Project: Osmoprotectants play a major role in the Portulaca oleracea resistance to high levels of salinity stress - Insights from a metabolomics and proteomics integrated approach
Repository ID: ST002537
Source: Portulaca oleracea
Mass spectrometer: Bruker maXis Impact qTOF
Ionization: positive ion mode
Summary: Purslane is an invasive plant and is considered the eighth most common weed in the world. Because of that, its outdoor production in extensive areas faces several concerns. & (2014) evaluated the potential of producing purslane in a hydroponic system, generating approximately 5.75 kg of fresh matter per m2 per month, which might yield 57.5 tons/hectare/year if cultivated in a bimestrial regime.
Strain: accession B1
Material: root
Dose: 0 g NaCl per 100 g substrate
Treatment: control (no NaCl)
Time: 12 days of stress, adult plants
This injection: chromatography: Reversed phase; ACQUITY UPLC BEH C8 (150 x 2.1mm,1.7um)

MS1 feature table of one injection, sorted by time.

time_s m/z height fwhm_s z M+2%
303 838.598 7.8e2 9 - -
304 549.406 1.1e3 90 - -
304 423.356 9.9e2 2 - -
304 854.576 7.9e2 4 - -
304 664.462 1.0e3 9 - -
304 681.160 9.4e2 6 - -
304 816.590 9.1e2 28 - -
305 451.321 9.9e2 6 - -
305 324.152 9.7e2 49 - -
305 751.535 8.8e2 21 - -
305 344.229 8.6e2 6 - -
305 372.321 8.0e2 4 - -
305 682.633 7.8e2 6 - -
305 623.030 7.1e2 4 - -
305 913.662 9.2e2 36 - -
305 415.272 8.0e2 13 - -
305 571.388 7.4e2 7 - -
306 406.329 1.0e3 5 - -
307 875.301 1.0e3 26 - -
307 308.193 1.0e3 25 - -
307 934.655 9.2e2 12 - -
307 797.913 9.0e2 17 - -
308 360.323 1.0e3 15 - -
308 933.008 8.0e2 12 - -
308 422.348 9.8e2 9 - -
308 452.358 9.3e2 7 - -
308 894.652 7.3e2 8 - -
308 1042.244 6.8e2 3 - -
309 935.745 1.2e3 5 - -
309 371.226 9.2e2 7 - -
309 330.174 8.9e2 2 - -
309 821.715 8.0e2 3 - -
309 758.883 1.2e3 34 - -
309 492.837 7.1e2 5 - -
310 345.133 1.1e3 10 - -
310 1071.265 8.2e2 3 - -
310 322.916 7.0e2 4 - -
310 359.316 6.9e2 5 - -
310 778.566 1.3e3 20 - -
310 378.901 1.0e3 17 - -
310 468.388 9.5e2 27 - -
311 700.842 9.9e2 26 - -
311 952.693 9.6e2 5 - -
311 971.711 9.2e2 7 - -
311 855.953 8.1e2 7 - -
311 874.631 7.9e2 5 - -
311 299.873 8.0e2 7 - -
312 751.534 1.0e3 4 - -
312 431.241 1.2e3 14 - -
312 700.507 1.1e3 29 - -
312 372.319 1.0e3 9 - -
312 1041.749 8.6e2 17 - -
313 490.858 9.7e2 7 - -
313 1071.776 8.2e2 14 - -
313 495.832 8.1e2 16 - -
313 661.811 7.0e2 5 - -
313 1013.224 9.7e2 39 - -
313 789.618 8.8e2 14 - -
313 739.871 8.8e2 21 - -
313 486.305 8.6e2 15 - -
313 933.344 6.9e2 3 - -
314 345.139 7.4e2 4 - -
314 1521.968 7.7e2 12 - -
314 509.847 7.2e2 6 - -
315 523.863 1.1e3 83 - -
315 867.618 1.0e3 12 - -
315 1042.245 9.8e2 6 - -
315 722.513 9.7e2 27 - -
315 984.205 8.0e2 12 - -
315 933.006 6.8e2 3 - -
316 444.420 1.0e3 6 - -
316 654.331 8.7e2 4 - -
316 327.077 7.6e2 4 - -
316 1158.332 9.4e2 4 - -
317 360.323 1.0e3 3 - -
317 330.174 9.5e2 9 - -
317 1027.790 8.0e2 3 - -
317 308.194 7.1e2 6 - -
317 341.304 6.8e2 4 - -
317 967.769 1.3e3 5 1 -
317 894.313 1.1e3 21 - -
317 839.098 9.5e2 14 - -
317 781.057 9.2e2 12 - -
318 855.957 7.6e2 2 - -
318 971.701 7.4e2 2 - -
318 371.228 7.4e2 3 - -
318 540.410 1.0e3 14 - -
318 555.379 8.3e2 12 - -
318 406.328 8.2e2 15 - -
318 835.940 8.0e2 21 - -
319 345.134 1.1e3 19 - -
319 838.598 1.1e3 17 - -
319 521.452 1.0e3 3 - -
319 512.414 9.7e2 4 - -
319 497.457 8.2e2 5 - -
319 415.271 7.6e2 9 - -
320 339.345 1.2e3 34 - -
320 933.342 1.1e3 5 - -
320 681.160 8.0e2 2 - -
321 700.842 1.1e3 8 - -
